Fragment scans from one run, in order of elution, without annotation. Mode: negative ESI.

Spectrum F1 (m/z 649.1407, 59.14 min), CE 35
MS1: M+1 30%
[mz:588.1799 intensity:2; mz:605.1606 intensity:100; mz:631.3022 intensity:5]

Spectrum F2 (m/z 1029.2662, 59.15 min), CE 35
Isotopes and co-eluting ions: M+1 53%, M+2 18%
[mz:986.0773 intensity:100]

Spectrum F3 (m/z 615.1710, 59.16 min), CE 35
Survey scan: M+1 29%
[mz:307.1670 intensity:7; mz:308.2401 intensity:6; mz:309.2313 intensity:8; mz:325.0806 intensity:4; mz:326.2092 intensity:5; mz:327.1584 intensity:4; mz:427.3134 intensity:7; mz:429.2192 intensity:18; mz:452.4929 intensity:5; mz:453.2608 intensity:4; mz:469.1475 intensity:6; mz:470.1754 intensity:12; mz:471.1688 intensity:41; mz:472.1569 intensity:31; mz:473.0939 intensity:100; mz:511.2176 intensity:7; mz:514.2741 intensity:5; mz:515.2641 intensity:18; mz:545.1401 intensity:9; mz:555.1046 intensity:15; mz:573.2299 intensity:16; mz:599.0071 intensity:8]

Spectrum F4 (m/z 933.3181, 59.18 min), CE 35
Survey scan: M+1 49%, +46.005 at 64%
[mz:355.1654 intensity:3; mz:389.2416 intensity:2; mz:397.2157 intensity:6; mz:415.2623 intensity:7; mz:623.2839 intensity:4; mz:739.2883 intensity:7; mz:757.2314 intensity:100; mz:771.2259 intensity:4; mz:799.1704 intensity:56; mz:809.3777 intensity:4; mz:889.2379 intensity:10]

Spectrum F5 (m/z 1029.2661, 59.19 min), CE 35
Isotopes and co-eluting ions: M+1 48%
[mz:985.4521 intensity:17; mz:986.1240 intensity:100]

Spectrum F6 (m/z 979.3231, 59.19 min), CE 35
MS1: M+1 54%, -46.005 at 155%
[mz:433.4960 intensity:22; mz:545.3365 intensity:17; mz:603.3683 intensity:33; mz:605.2392 intensity:100; mz:632.9357 intensity:62; mz:637.4080 intensity:44; mz:678.6744 intensity:25; mz:687.1360 intensity:23; mz:698.4576 intensity:38; mz:745.2604 intensity:44; mz:762.0630 intensity:36; mz:802.0136 intensity:25; mz:827.2636 intensity:30; mz:835.1932 intensity:23; mz:843.2535 intensity:28; mz:891.3342 intensity:27; mz:917.1347 intensity:33; mz:918.9481 intensity:25; mz:925.3487 intensity:46; mz:934.9199 intensity:49; mz:937.3275 intensity:25; mz:961.1055 intensity:22]

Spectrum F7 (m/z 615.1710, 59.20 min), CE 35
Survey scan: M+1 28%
[mz:307.1818 intensity:6; mz:308.2239 intensity:5; mz:309.2100 intensity:7; mz:327.2175 intensity:3; mz:427.2873 intensity:7; mz:428.1789 intensity:9; mz:429.2267 intensity:19; mz:452.2286 intensity:2; mz:453.1922 intensity:6; mz:469.1036 intensity:3; mz:470.3817 intensity:11; mz:471.2322 intensity:55; mz:472.2704 intensity:39; mz:473.1171 intensity:100; mz:511.3262 intensity:5; mz:514.1754 intensity:3; mz:515.2240 intensity:16; mz:545.0921 intensity:7; mz:555.2230 intensity:15; mz:573.2543 intensity:13; mz:575.2100 intensity:3; mz:599.1741 intensity:4]

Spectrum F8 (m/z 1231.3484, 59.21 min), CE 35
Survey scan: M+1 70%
[mz:469.1165 intensity:24; mz:617.1234 intensity:10; mz:635.1449 intensity:8; mz:761.0533 intensity:27; mz:779.2366 intensity:32; mz:821.2512 intensity:9; mz:903.1287 intensity:12; mz:923.2201 intensity:46; mz:925.2233 intensity:5; mz:943.1873 intensity:9; mz:965.1218 intensity:13; mz:985.1615 intensity:5; mz:1025.1259 intensity:5; mz:1067.2283 intensity:70; mz:1069.1139 intensity:25; mz:1086.6316 intensity:10; mz:1087.2976 intensity:100; mz:1111.1892 intensity:5; mz:1129.1006 intensity:26; mz:1169.2812 intensity:18; mz:1187.2483 intensity:17; mz:1213.1688 intensity:51]

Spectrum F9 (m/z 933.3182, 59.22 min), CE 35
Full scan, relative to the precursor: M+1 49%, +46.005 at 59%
[mz:355.2077 intensity:2; mz:389.2245 intensity:2; mz:397.2003 intensity:6; mz:415.2522 intensity:9; mz:623.2178 intensity:5; mz:739.3978 intensity:7; mz:756.7482 intensity:6; mz:757.3491 intensity:100; mz:771.2339 intensity:3; mz:799.2044 intensity:59; mz:809.3060 intensity:3; mz:889.3773 intensity:9]

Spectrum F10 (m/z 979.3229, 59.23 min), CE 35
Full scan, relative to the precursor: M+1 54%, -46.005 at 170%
[mz:433.2864 intensity:12; mz:545.0517 intensity:13; mz:587.1348 intensity:23; mz:658.9720 intensity:15; mz:677.1368 intensity:5; mz:703.5287 intensity:5; mz:732.9196 intensity:5; mz:737.5638 intensity:6; mz:752.9817 intensity:34; mz:771.1401 intensity:36; mz:797.0927 intensity:7; mz:861.3455 intensity:16; mz:874.5205 intensity:13; mz:882.1508 intensity:19; mz:892.9671 intensity:10; mz:897.1066 intensity:11; mz:915.9925 intensity:9; mz:934.9766 intensity:21; mz:948.7762 intensity:29; mz:951.0264 intensity:11; mz:961.1669 intensity:100]

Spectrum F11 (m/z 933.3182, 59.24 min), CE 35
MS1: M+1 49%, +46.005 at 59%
[mz:355.0624 intensity:3; mz:397.3542 intensity:4; mz:415.0911 intensity:5; mz:416.3801 intensity:4; mz:740.1858 intensity:7; mz:757.2065 intensity:27; mz:758.3340 intensity:100; mz:772.3347 intensity:4; mz:799.3763 intensity:17; mz:800.2814 intensity:44; mz:810.2698 intensity:3; mz:890.2982 intensity:11]

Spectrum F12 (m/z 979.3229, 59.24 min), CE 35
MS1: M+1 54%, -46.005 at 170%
[mz:352.9293 intensity:22; mz:432.1392 intensity:21; mz:545.5121 intensity:40; mz:546.4404 intensity:40; mz:562.9511 intensity:77; mz:587.0430 intensity:15; mz:606.5611 intensity:58; mz:620.0215 intensity:15; mz:666.1628 intensity:28; mz:755.1714 intensity:21; mz:782.6888 intensity:69; mz:799.6277 intensity:46; mz:841.9550 intensity:38; mz:850.7048 intensity:25; mz:947.6484 intensity:34; mz:962.4210 intensity:100]

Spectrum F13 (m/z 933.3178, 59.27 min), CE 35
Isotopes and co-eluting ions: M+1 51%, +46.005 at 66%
[mz:389.2354 intensity:2; mz:390.2714 intensity:3; mz:397.2120 intensity:5; mz:415.1566 intensity:5; mz:416.1696 intensity:4; mz:623.1592 intensity:3; mz:740.4914 intensity:5; mz:757.4214 intensity:36; mz:758.2830 intensity:100; mz:772.2280 intensity:6; mz:799.1487 intensity:16; mz:800.1323 intensity:48; mz:810.3572 intensity:3; mz:890.2265 intensity:12]

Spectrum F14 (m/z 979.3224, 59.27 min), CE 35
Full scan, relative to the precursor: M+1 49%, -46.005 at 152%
[mz:557.0071 intensity:100; mz:592.1722 intensity:67; mz:655.2446 intensity:41; mz:670.1717 intensity:25; mz:766.4455 intensity:50; mz:773.3782 intensity:37; mz:834.6242 intensity:17; mz:841.5557 intensity:59; mz:935.8239 intensity:95; mz:948.7188 intensity:23; mz:957.9301 intensity:72; mz:962.3427 intensity:29]

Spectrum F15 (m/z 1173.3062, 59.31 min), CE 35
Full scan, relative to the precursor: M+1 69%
[mz:1088.1342 intensity:3; mz:1130.0667 intensity:100; mz:1156.0420 intensity:3]

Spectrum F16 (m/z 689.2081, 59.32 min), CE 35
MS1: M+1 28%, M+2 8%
[mz:269.1590 intensity:2; mz:527.2025 intensity:3; mz:545.2255 intensity:14; mz:587.1705 intensity:93; mz:605.1938 intensity:3; mz:629.1691 intensity:10; mz:647.1957 intensity:100]

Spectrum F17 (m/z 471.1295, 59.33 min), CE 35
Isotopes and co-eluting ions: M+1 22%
[mz:145.0631 intensity:8; mz:163.0696 intensity:57; mz:307.1659 intensity:100; mz:325.1864 intensity:40; mz:350.1437 intensity:4; mz:427.2777 intensity:35; mz:453.2036 intensity:4]

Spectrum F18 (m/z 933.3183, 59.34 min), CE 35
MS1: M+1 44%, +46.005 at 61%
[mz:297.1550 intensity:2; mz:355.1542 intensity:2; mz:377.3489 intensity:2; mz:390.1500 intensity:3; mz:390.9745 intensity:2; mz:415.1624 intensity:4; mz:416.2759 intensity:7; mz:624.3906 intensity:7; mz:683.3052 intensity:2; mz:740.6028 intensity:2; mz:741.4335 intensity:7; mz:757.3376 intensity:20; mz:758.2611 intensity:55; mz:759.2863 intensity:100; mz:773.3309 intensity:4; mz:799.2457 intensity:3; mz:800.3801 intensity:32; mz:801.2026 intensity:66; mz:810.1047 intensity:3; mz:810.9589 intensity:4; mz:891.2208 intensity:12; mz:917.0916 intensity:3]

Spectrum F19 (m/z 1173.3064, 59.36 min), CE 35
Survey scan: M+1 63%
[mz:966.0543 intensity:2; mz:1088.2324 intensity:3; mz:1112.0972 intensity:3; mz:1129.4989 intensity:8; mz:1130.2151 intensity:100]

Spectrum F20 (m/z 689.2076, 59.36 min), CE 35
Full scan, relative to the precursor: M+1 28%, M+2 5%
[mz:527.1641 intensity:4; mz:545.2033 intensity:12; mz:546.2957 intensity:6; mz:587.1923 intensity:84; mz:588.2306 intensity:37; mz:605.2531 intensity:3; mz:629.2083 intensity:10; mz:630.2914 intensity:6; mz:647.1614 intensity:100; mz:648.1733 intensity:52]

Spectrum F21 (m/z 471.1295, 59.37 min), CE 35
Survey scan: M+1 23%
[mz:144.9850 intensity:5; mz:163.0390 intensity:54; mz:307.1652 intensity:100; mz:325.2058 intensity:23; mz:327.3137 intensity:2; mz:350.1227 intensity:3; mz:427.2928 intensity:36; mz:453.2808 intensity:7]

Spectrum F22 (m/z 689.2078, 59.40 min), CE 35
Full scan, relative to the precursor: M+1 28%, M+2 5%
[mz:527.1437 intensity:3; mz:545.2645 intensity:11; mz:546.2264 intensity:5; mz:587.2437 intensity:71; mz:588.1745 intensity:28; mz:605.0825 intensity:2; mz:629.2213 intensity:10; mz:630.2474 intensity:5; mz:647.2003 intensity:100; mz:648.2184 intensity:34]

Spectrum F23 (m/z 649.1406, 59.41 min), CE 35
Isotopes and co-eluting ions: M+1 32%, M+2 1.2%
[mz:269.1995 intensity:3; mz:328.2426 intensity:8; mz:406.1113 intensity:3; mz:488.4785 intensity:3; mz:519.1950 intensity:4; mz:526.2897 intensity:2; mz:546.7524 intensity:4; mz:548.4472 intensity:5; mz:557.4760 intensity:2; mz:562.1447 intensity:2; mz:564.0480 intensity:3; mz:582.2911 intensity:3; mz:587.5710 intensity:7; mz:588.2641 intensity:3; mz:589.4374 intensity:3; mz:605.0262 intensity:11; mz:606.3446 intensity:100; mz:608.3705 intensity:5; mz:616.9879 intensity:5; mz:618.3372 intensity:6; mz:631.5263 intensity:5; mz:632.3391 intensity:8]

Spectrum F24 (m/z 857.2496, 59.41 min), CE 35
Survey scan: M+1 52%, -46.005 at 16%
[mz:417.0777 intensity:3; mz:487.1787 intensity:2; mz:545.3158 intensity:3; mz:587.1975 intensity:4; mz:605.3992 intensity:3; mz:767.6336 intensity:2; mz:773.3027 intensity:3; mz:813.2780 intensity:100; mz:825.1597 intensity:6; mz:838.3534 intensity:3; mz:839.5090 intensity:7]

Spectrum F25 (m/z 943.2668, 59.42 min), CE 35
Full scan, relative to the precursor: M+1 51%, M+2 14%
[mz:265.0385 intensity:11; mz:291.1162 intensity:6; mz:307.0406 intensity:4; mz:309.1993 intensity:9; mz:325.1435 intensity:21; mz:327.0583 intensity:8; mz:399.3608 intensity:3; mz:417.3109 intensity:3; mz:453.2733 intensity:3; mz:471.3276 intensity:4; mz:573.2217 intensity:3; mz:591.1269 intensity:4; mz:617.1099 intensity:23; mz:634.9977 intensity:21; mz:778.4165 intensity:6; mz:779.1887 intensity:100; mz:827.2679 intensity:3; mz:883.9146 intensity:4; mz:885.3568 intensity:2; mz:898.6645 intensity:3; mz:899.3383 intensity:21; mz:925.1132 intensity:13]

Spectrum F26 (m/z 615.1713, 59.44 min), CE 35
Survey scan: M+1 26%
[mz:307.1747 intensity:11; mz:325.1104 intensity:7; mz:349.0964 intensity:4; mz:389.2522 intensity:2; mz:425.2247 intensity:2; mz:427.1540 intensity:21; mz:451.1233 intensity:8; mz:469.1271 intensity:32; mz:471.1164 intensity:100; mz:509.2894 intensity:5; mz:513.1320 intensity:17; mz:553.1143 intensity:10; mz:571.2260 intensity:3]

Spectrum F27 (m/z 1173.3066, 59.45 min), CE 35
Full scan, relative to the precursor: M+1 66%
[mz:1087.0549 intensity:2; mz:1129.2189 intensity:100]

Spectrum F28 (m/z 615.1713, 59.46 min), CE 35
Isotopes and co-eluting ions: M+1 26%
[mz:307.1940 intensity:7; mz:308.2380 intensity:5; mz:325.1573 intensity:4; mz:326.1293 intensity:5; mz:350.1170 intensity:2; mz:390.2509 intensity:3; mz:426.5016 intensity:3; mz:427.2223 intensity:6; mz:428.2068 intensity:18; mz:452.2768 intensity:6; mz:469.2979 intensity:11; mz:470.2371 intensity:24; mz:471.1434 intensity:25; mz:472.2502 intensity:100; mz:510.1033 intensity:5; mz:513.0661 intensity:5; mz:514.0780 intensity:13; mz:543.0654 intensity:4; mz:543.8515 intensity:5; mz:554.2149 intensity:11; mz:572.2009 intensity:5; mz:584.6240 intensity:5]

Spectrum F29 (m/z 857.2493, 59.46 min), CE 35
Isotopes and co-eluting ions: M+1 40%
[mz:417.2679 intensity:3; mz:605.0215 intensity:3; mz:781.2396 intensity:2; mz:811.6341 intensity:3; mz:813.1665 intensity:100; mz:825.4158 intensity:3; mz:839.3834 intensity:16]

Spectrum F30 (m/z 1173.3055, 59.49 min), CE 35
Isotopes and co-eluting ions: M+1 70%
[mz:1111.1045 intensity:2; mz:1129.0779 intensity:100]

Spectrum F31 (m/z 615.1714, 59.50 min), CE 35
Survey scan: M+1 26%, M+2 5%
[mz:307.2461 intensity:10; mz:308.1654 intensity:9; mz:324.9909 intensity:5; mz:326.2145 intensity:5; mz:350.0797 intensity:5; mz:390.0672 intensity:4; mz:427.2663 intensity:10; mz:428.2518 intensity:24; mz:452.1339 intensity:12; mz:469.1568 intensity:20; mz:470.2303 intensity:34; mz:471.1689 intensity:26; mz:472.1067 intensity:100; mz:510.4023 intensity:5; mz:514.1379 intensity:21; mz:542.8461 intensity:9; mz:543.7783 intensity:11; mz:554.2508 intensity:12; mz:564.6079 intensity:6; mz:572.1842 intensity:6; mz:584.8876 intensity:6; mz:598.3735 intensity:6]

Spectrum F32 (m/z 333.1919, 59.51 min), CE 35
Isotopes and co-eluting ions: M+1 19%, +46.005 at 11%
[mz:113.0014 intensity:7; mz:138.8889 intensity:3; mz:219.0292 intensity:5; mz:233.1749 intensity:5; mz:234.1003 intensity:4; mz:243.9246 intensity:2; mz:252.7502 intensity:2; mz:254.8691 intensity:3; mz:261.1994 intensity:3; mz:269.1582 intensity:13; mz:273.3239 intensity:3; mz:275.0908 intensity:2; mz:283.2381 intensity:2; mz:287.2721 intensity:10; mz:289.1481 intensity:12; mz:297.2387 intensity:19; mz:299.2811 intensity:14; mz:314.3594 intensity:13; mz:315.3582 intensity:100; mz:318.1437 intensity:3]

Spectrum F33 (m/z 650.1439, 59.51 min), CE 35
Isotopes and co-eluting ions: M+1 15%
[mz:315.2235 intensity:3; mz:325.2134 intensity:4; mz:341.3454 intensity:3; mz:373.1774 intensity:3; mz:393.3451 intensity:3; mz:399.3361 intensity:2; mz:431.2260 intensity:3; mz:434.3829 intensity:6; mz:458.2401 intensity:3; mz:487.7834 intensity:3; mz:511.8499 intensity:3; mz:512.6151 intensity:2; mz:516.0609 intensity:4; mz:574.1481 intensity:4; mz:587.2038 intensity:2; mz:603.4740 intensity:4; mz:606.1187 intensity:100; mz:608.4660 intensity:2; mz:617.4002 intensity:3; mz:618.3598 intensity:14; mz:628.1237 intensity:3; mz:631.9388 intensity:24]

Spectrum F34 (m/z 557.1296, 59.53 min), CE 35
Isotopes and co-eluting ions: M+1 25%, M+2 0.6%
[mz:349.2158 intensity:2; mz:471.1953 intensity:3; mz:513.1376 intensity:100; mz:535.0839 intensity:4]

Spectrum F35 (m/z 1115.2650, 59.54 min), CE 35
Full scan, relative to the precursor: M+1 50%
[mz:985.0737 intensity:2; mz:1027.0845 intensity:100; mz:1029.1272 intensity:4; mz:1070.8573 intensity:22]

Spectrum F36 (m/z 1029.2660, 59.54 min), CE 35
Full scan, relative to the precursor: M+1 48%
[mz:291.1906 intensity:4; mz:658.9016 intensity:2; mz:985.1084 intensity:100]

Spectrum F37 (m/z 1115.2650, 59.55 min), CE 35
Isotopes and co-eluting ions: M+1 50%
[mz:1027.3779 intensity:31; mz:1028.1152 intensity:100; mz:1029.6570 intensity:4; mz:1053.8638 intensity:2; mz:1070.7485 intensity:4; mz:1071.8840 intensity:24]

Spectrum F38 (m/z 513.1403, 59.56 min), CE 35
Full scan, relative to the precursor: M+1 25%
[mz:162.9951 intensity:46; mz:211.0580 intensity:8; mz:325.1494 intensity:5; mz:349.1339 intensity:100; mz:367.1289 intensity:24; mz:409.3503 intensity:2; mz:468.7255 intensity:7; mz:469.3351 intensity:25]

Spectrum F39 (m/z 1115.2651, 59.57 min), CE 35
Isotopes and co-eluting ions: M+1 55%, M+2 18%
[mz:1027.0664 intensity:100; mz:1070.9558 intensity:15]

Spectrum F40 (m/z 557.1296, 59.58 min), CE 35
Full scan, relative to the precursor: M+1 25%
[mz:471.1671 intensity:2; mz:513.1295 intensity:100; mz:535.1153 intensity:2]

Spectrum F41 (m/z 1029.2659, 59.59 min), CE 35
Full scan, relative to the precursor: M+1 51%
[mz:291.1928 intensity:4; mz:325.1244 intensity:2; mz:821.1921 intensity:2; mz:985.1211 intensity:100]

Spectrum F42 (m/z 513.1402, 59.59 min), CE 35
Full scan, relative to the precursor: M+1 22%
[mz:162.9462 intensity:51; mz:211.1711 intensity:6; mz:307.1185 intensity:3; mz:325.2352 intensity:2; mz:349.1926 intensity:100; mz:367.0942 intensity:40; mz:469.1152 intensity:29; mz:495.2665 intensity:2]

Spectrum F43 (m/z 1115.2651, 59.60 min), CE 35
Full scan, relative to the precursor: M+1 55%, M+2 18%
[mz:864.1237 intensity:3; mz:986.0677 intensity:3; mz:1027.1685 intensity:23; mz:1028.1229 intensity:100; mz:1029.9872 intensity:5; mz:1071.0303 intensity:10; mz:1071.9446 intensity:29; mz:1098.0840 intensity:2]

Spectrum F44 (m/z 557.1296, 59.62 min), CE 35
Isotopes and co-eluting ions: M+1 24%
[mz:471.0616 intensity:3; mz:513.1822 intensity:100; mz:514.0690 intensity:43; mz:534.9833 intensity:3; mz:535.6187 intensity:3]

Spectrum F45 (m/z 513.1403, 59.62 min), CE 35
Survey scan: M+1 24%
[mz:162.9557 intensity:51; mz:164.0774 intensity:26; mz:211.1225 intensity:9; mz:212.2089 intensity:2; mz:307.0758 intensity:3; mz:349.1630 intensity:66; mz:350.0912 intensity:100; mz:367.0840 intensity:30; mz:368.1218 intensity:41; mz:469.1456 intensity:7; mz:470.2115 intensity:42; mz:492.1868 intensity:11; mz:495.2604 intensity:3]

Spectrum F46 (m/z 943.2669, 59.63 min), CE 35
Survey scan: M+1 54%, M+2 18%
[mz:265.0370 intensity:3; mz:291.1402 intensity:5; mz:307.2000 intensity:7; mz:325.1305 intensity:12; mz:327.1814 intensity:10; mz:427.2779 intensity:2; mz:453.2047 intensity:11; mz:471.1479 intensity:13; mz:567.1849 intensity:2; mz:617.0416 intensity:20; mz:635.1086 intensity:14; mz:740.0473 intensity:2; mz:779.1189 intensity:100; mz:899.1108 intensity:14; mz:925.0804 intensity:17]

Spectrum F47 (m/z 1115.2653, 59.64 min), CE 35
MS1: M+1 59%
[mz:1027.3636 intensity:5; mz:1029.1168 intensity:100; mz:1031.2802 intensity:2; mz:1055.1084 intensity:2; mz:1073.0211 intensity:21]

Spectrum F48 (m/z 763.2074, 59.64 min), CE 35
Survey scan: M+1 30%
[mz:587.2311 intensity:2; mz:616.6019 intensity:2; mz:617.2119 intensity:6; mz:718.3916 intensity:6; mz:719.0817 intensity:100; mz:744.9951 intensity:3]

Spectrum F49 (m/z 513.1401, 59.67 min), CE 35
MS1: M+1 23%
[mz:163.0017 intensity:54; mz:164.0755 intensity:30; mz:211.0325 intensity:3; mz:349.1136 intensity:58; mz:350.0848 intensity:100; mz:367.0099 intensity:30; mz:368.2071 intensity:61; mz:469.1812 intensity:3; mz:470.2643 intensity:47; mz:492.0107 intensity:5; mz:496.0546 intensity:5]

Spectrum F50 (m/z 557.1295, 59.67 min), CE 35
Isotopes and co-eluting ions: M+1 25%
[mz:513.1340 intensity:100; mz:514.1218 intensity:25; mz:535.5205 intensity:2]

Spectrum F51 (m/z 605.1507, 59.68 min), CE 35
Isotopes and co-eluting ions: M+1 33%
[mz:269.0582 intensity:100; mz:311.0851 intensity:4; mz:443.2311 intensity:5; mz:473.1412 intensity:31; mz:545.1785 intensity:33; mz:561.2621 intensity:4; mz:563.2619 intensity:66; mz:587.2153 intensity:2]

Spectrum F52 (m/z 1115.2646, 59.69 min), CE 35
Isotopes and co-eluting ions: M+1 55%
[mz:986.9908 intensity:3; mz:1027.0812 intensity:4; mz:1028.0701 intensity:14; mz:1029.1626 intensity:100; mz:1031.1393 intensity:4; mz:1072.3470 intensity:5; mz:1072.9822 intensity:34]

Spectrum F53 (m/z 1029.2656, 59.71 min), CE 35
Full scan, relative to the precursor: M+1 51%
[mz:660.0891 intensity:2; mz:822.1523 intensity:3; mz:944.1787 intensity:3; mz:985.4908 intensity:15; mz:986.1064 intensity:100]

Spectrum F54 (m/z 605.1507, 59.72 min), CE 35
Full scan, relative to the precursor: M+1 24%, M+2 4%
[mz:269.0851 intensity:100; mz:311.1196 intensity:5; mz:443.1903 intensity:7; mz:455.1542 intensity:2; mz:473.1095 intensity:32; mz:545.1761 intensity:32; mz:561.1849 intensity:3; mz:563.1871 intensity:66; mz:587.3419 intensity:3]

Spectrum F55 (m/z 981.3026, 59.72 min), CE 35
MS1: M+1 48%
[mz:285.2600 intensity:17; mz:308.0878 intensity:21; mz:321.1837 intensity:50; mz:365.2044 intensity:14; mz:389.2528 intensity:17; mz:393.6538 intensity:16; mz:413.3838 intensity:33; mz:434.0939 intensity:33; mz:435.3232 intensity:17; mz:491.2465 intensity:38; mz:503.0804 intensity:53; mz:512.1775 intensity:17; mz:606.1565 intensity:38; mz:640.6507 intensity:42; mz:673.0565 intensity:81; mz:754.2706 intensity:30; mz:893.2332 intensity:100; mz:919.3690 intensity:30; mz:921.4374 intensity:21; mz:963.4556 intensity:38]

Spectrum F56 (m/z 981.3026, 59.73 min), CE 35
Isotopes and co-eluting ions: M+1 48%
[mz:347.1316 intensity:20; mz:364.0523 intensity:25; mz:396.7407 intensity:63; mz:461.9002 intensity:41; mz:509.9141 intensity:75; mz:531.2781 intensity:23; mz:618.3452 intensity:44; mz:641.8664 intensity:41; mz:655.2278 intensity:30; mz:672.9014 intensity:40; mz:674.0328 intensity:94; mz:813.5514 intensity:56; mz:816.8948 intensity:30; mz:838.0985 intensity:20; mz:882.3069 intensity:27; mz:906.3005 intensity:23; mz:909.8374 intensity:51; mz:938.3260 intensity:88; mz:946.6619 intensity:23; mz:963.8733 intensity:100]

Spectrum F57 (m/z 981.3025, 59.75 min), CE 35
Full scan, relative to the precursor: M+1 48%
[mz:291.2063 intensity:19; mz:443.2908 intensity:16; mz:509.1400 intensity:68; mz:527.1446 intensity:29; mz:673.2732 intensity:49; mz:714.7087 intensity:47; mz:757.4766 intensity:43; mz:805.5389 intensity:71; mz:828.4031 intensity:45; mz:937.3361 intensity:100; mz:950.8994 intensity:40; mz:963.5103 intensity:67]

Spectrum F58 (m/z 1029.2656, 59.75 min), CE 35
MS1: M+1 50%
[mz:822.1843 intensity:2; mz:853.2545 intensity:2; mz:985.4413 intensity:13; mz:986.1440 intensity:100]

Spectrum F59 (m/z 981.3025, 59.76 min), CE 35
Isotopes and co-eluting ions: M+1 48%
[mz:307.9086 intensity:40; mz:327.0998 intensity:9; mz:393.3799 intensity:20; mz:461.2432 intensity:26; mz:510.2289 intensity:23; mz:563.4794 intensity:100; mz:582.0497 intensity:35; mz:587.2089 intensity:24; mz:648.2245 intensity:34; mz:658.9088 intensity:9; mz:674.4326 intensity:30; mz:938.0665 intensity:9; mz:946.2646 intensity:21; mz:964.5195 intensity:68]

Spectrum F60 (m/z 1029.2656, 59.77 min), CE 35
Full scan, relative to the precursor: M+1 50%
[mz:291.2135 intensity:3; mz:292.2265 intensity:2; mz:467.2581 intensity:3; mz:693.5645 intensity:2; mz:847.3870 intensity:3; mz:943.0508 intensity:3; mz:945.2025 intensity:2; mz:987.0342 intensity:100]

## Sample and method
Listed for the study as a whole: Petroselinum crispum, blank sample
Acquired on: LTQ-FT (Thermo Fisher Scientific)
Sample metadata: organism: Petroselinum crispum; cultivar: Paramount; treatment: greenhouse grown, 15N labeled; tissue: shoot
Dataset: LC-MS analysis of parsley
Repository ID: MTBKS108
